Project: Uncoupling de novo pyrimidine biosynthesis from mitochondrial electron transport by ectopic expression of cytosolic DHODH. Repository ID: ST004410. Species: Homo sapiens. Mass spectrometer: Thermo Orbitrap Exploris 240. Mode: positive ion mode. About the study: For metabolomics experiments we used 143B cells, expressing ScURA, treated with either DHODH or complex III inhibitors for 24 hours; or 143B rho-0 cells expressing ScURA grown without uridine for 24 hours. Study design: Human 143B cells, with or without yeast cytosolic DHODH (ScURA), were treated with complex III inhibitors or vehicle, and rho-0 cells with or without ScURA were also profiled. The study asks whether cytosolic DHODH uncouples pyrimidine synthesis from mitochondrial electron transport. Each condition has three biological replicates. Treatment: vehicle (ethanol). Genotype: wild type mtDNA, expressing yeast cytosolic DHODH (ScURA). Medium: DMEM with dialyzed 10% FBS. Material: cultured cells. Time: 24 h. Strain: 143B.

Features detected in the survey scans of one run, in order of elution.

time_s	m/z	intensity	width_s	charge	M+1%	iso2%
71	498.379	1.4e5	11	-	-	-
71	482.405	1.3e5	10	-	-	-
71	416.268	1.3e5	8	-	-	-
71	502.374	1.3e5	8	-	-	-
71	742.538	1.2e5	9	-	-	-
71	429.373	1.1e5	12	-	-	-
71	665.462	1.0e5	6	-	-	-
71	251.047	9.5e4	5	-	-	-
72	333.300	1.6e5	13	-	-	-
72	383.218	1.5e5	17	-	-	-
72	789.611	1.2e5	8	-	-	-
72	677.458	1.2e5	9	-	-	-
72	792.554	9.7e4	8	-	-	-
72	740.559	8.9e4	7	-	-	-
72	312.326	8.8e4	6	-	-	-
73	806.253	2.5e5	6	-	-	-
73	376.260	1.8e5	17	-	-	-
73	767.543	1.8e5	11	-	-	-
73	460.294	1.7e5	13	-	-	-
73	468.390	1.7e5	16	-	-	-
73	805.651	1.5e5	9	-	-	-
73	414.321	1.3e5	13	-	-	-
73	223.064	1.2e5	13	-	-	-
73	401.342	1.1e5	9	-	-	-
73	769.558	9.7e4	9	-	-	-
74	470.348	7.5e5	17	1	26	-
74	530.288	4.1e5	21	1	36	-
74	400.244	2.9e5	20	-	-	-
74	806.454	2.6e5	8	-	-	-
74	456.332	1.4e5	6	-	-	-
74	352.321	1.1e5	6	-	-	-
74	438.321	9.9e4	11	-	-	-
74	346.217	9.5e4	8	-	-	-
75	879.883	5.2e5	7	-	-	-
75	880.084	5.1e5	5	-	-	-
75	880.284	3.7e5	6	-	-	-
75	806.053	3.4e5	8	-	-	-
75	350.327	3.3e5	22	-	-	-
75	880.484	2.6e5	7	-	-	-
75	733.236	2.5e5	9	-	-	-
75	391.342	2.4e5	22	-	-	-
75	394.353	2.4e5	24	-	-	-
75	278.211	2.0e5	23	-	-	-
75	879.482	1.9e5	5	-	-	-
75	484.327	1.6e5	11	-	-	-
75	554.288	1.5e5	20	-	-	-
75	622.408	1.5e5	10	-	-	-
75	466.317	1.5e5	14	-	-	-
75	733.905	1.4e5	5	-	-	-
75	297.164	1.4e5	8	-	-	-
75	340.285	1.3e5	8	-	-	-
75	385.306	1.2e5	6	-	-	-
75	283.263	1.2e5	7	-	-	-
75	335.279	9.7e4	6	-	-	-
75	437.374	8.9e4	6	-	-	-
76	879.683	4.2e5	6	-	-	-
76	299.258	4.0e5	15	-	-	-
76	358.295	3.7e5	11	-	-	-
76	408.368	3.3e5	20	-	-	-
76	262.144	2.9e5	25	-	-	-
76	336.311	2.7e5	21	-	-	-
76	805.852	2.5e5	10	-	-	-
76	378.206	2.3e5	17	-	-	-
76	572.335	2.0e5	20	-	-	-
76	209.096	1.8e5	20	-	-	-
76	508.303	1.7e5	11	-	-	-
76	370.295	1.6e5	21	-	-	-
76	486.306	1.5e5	16	-	-	-
76	360.311	1.2e5	11	-	-	-
76	392.186	1.1e5	9	-	-	-
76	536.407	1.0e5	7	-	-	-
76	528.308	8.9e4	4	-	-	-
77	297.242	7.0e5	14	-	-	-
77	733.404	4.7e5	6	-	-	-
77	328.321	1.9e5	23	-	-	-
77	325.159	1.6e5	22	-	-	-
77	281.248	1.5e5	15	-	-	-
77	444.949	1.5e5	7	-	-	-
77	319.284	1.5e5	12	-	-	-
77	205.086	1.4e5	9	-	-	-
77	255.232	1.2e5	18	-	-	-
77	442.952	1.2e5	5	-	-	-
77	311.222	1.0e6	12	1	22	-
77	277.180	9.7e5	20	1	18	-
77	328.212	8.0e5	11	1	21	-
77	442.316	7.0e5	22	1	33	-
77	293.211	6.6e5	14	-	-	-
77	508.376	5.8e5	21	1	32	-
77	277.216	5.5e5	14	-	-	-
77	413.253	5.2e5	16	-	-	-
77	343.169	4.8e5	23	-	-	-
77	356.243	4.5e5	11	-	-	-
77	393.286	4.3e5	19	-	-	-
77	246.152	3.7e5	9	-	-	-
77	268.126	3.4e5	18	-	-	-
77	550.351	3.0e5	19	-	-	-
77	356.280	2.8e5	17	-	-	-
77	270.279	2.4e5	20	-	-	-
77	524.335	2.4e5	19	-	-	-
77	327.174	2.3e5	22	-	-	-
77	341.154	2.1e5	18	-	-	-
77	312.183	2.0e5	13	-	-	-
77	289.274	1.9e5	17	-	-	-
77	269.247	1.9e5	19	-	-	-
77	342.264	1.8e5	19	-	-	-
77	494.360	1.6e5	15	-	-	-
77	340.248	1.6e5	10	-	-	-
77	410.254	1.6e5	7	-	-	-
77	344.207	1.6e5	7	-	-	-
77	550.387	1.6e5	18	-	-	-
77	298.310	1.2e5	19	-	-	-
78	295.190	6.6e5	16	-	-	-
78	395.243	6.1e5	19	-	-	-
78	329.154	6.0e5	21	-	-	-
78	312.217	5.1e5	13	-	-	-
78	279.232	4.7e5	16	-	-	-
78	524.298	4.3e5	17	1	28	-
78	430.280	4.0e5	18	-	-	-
78	344.243	3.5e5	13	-	-	-
78	281.175	3.3e5	16	-	-	-
78	267.172	2.7e5	20	-	-	-
78	237.185	2.7e5	19	-	-	-
78	207.117	2.7e5	25	-	-	-
78	335.222	2.5e5	15	-	-	-
78	271.227	2.4e5	17	-	-	-
78	506.360	2.1e5	20	-	-	-
78	203.107	2.1e5	25	-	-	-
78	297.170	2.0e5	12	-	-	-
78	165.055	2.0e5	24	-	-	-
78	384.238	1.9e5	13	-	-	-
78	273.185	1.9e5	16	-	-	-
78	556.304	1.8e5	16	-	-	-
78	121.065	1.8e5	13	-	-	-
78	299.185	1.7e5	18	-	-	-
78	309.170	1.7e5	14	-	-	-
78	193.101	1.6e5	27	-	-	-
78	342.228	1.5e5	18	-	-	-
78	412.269	1.4e5	7	-	-	-
78	314.196	1.3e5	7	-	-	-
78	321.206	1.3e5	10	-	-	-
78	357.148	1.2e5	10	-	-	-
78	503.296	1.2e5	10	-	-	-
78	284.295	1.0e5	15	-	-	-
79	282.279	1.1e6	22	1	19	-
79	221.117	9.4e5	20	1	16	-
79	259.190	5.2e5	17	-	-	-
79	322.238	3.9e5	19	-	-	-
79	269.211	3.8e5	16	-	-	-
79	328.248	2.9e5	13	-	-	-
79	325.201	2.9e5	16	-	-	-
79	300.217	2.8e5	12	-	-	-
79	345.185	2.2e5	24	-	-	-
79	374.290	2.2e5	16	-	-	-
79	310.201	1.8e5	19	-	-	-
79	327.138	1.6e5	18	-	-	-
79	520.340	1.6e5	7	-	-	-
79	275.258	1.4e5	16	-	-	-
79	411.238	1.3e5	8	-	-	-
79	223.097	1.3e5	18	-	-	-
79	257.190	1.2e5	9	-	-	-
80	359.164	4.0e5	14	-	-	-
80	367.132	4.0e5	9	-	-	-
80	429.248	3.9e5	17	-	-	-
80	291.195	3.0e5	16	-	-	-
80	317.211	2.8e5	17	-	-	-
80	251.201	2.6e5	18	-	-	-
80	241.180	2.3e5	18	-	-	-
80	221.096	2.2e5	23	-	-	-
80	313.159	2.1e5	26	-	-	-
80	302.233	2.1e5	13	-	-	-
80	415.212	1.8e5	16	-	-	-
80	369.227	1.7e5	15	-	-	-
80	315.253	1.6e5	14	-	-	-
80	442.280	1.6e5	9	-	-	-
80	372.275	1.6e5	11	-	-	-
80	308.222	1.5e5	11	-	-	-
80	279.196	1.5e5	14	-	-	-
80	337.237	1.1e5	7	-	-	-
81	285.133	9.5e5	23	1	19	-
81	255.159	7.6e5	11	-	-	-
81	311.179	5.9e5	28	-	-	-
81	293.175	5.6e5	16	-	-	-
81	249.185	3.9e5	19	-	-	-
81	314.269	3.8e5	19	-	-	-
81	341.316	3.4e5	20	-	-	-
81	316.178	3.3e5	23	-	-	-
81	249.206	2.8e5	13	-	-	-
81	307.190	2.5e5	11	-	-	-
81	438.298	2.4e5	16	-	-	-
81	446.275	2.3e5	18	-	-	-
81	568.340	2.1e5	18	-	-	-
81	292.227	2.1e5	16	-	-	-
81	272.222	2.1e5	8	-	-	-
81	265.180	2.0e5	19	-	-	-
81	326.305	1.9e5	16	-	-	-
81	360.238	1.9e5	16	-	-	-
81	228.232	1.7e5	19	-	-	-
81	288.253	1.7e5	19	-	-	-
81	404.264	1.6e5	14	-	-	-
81	327.078	1.5e5	10	-	-	-
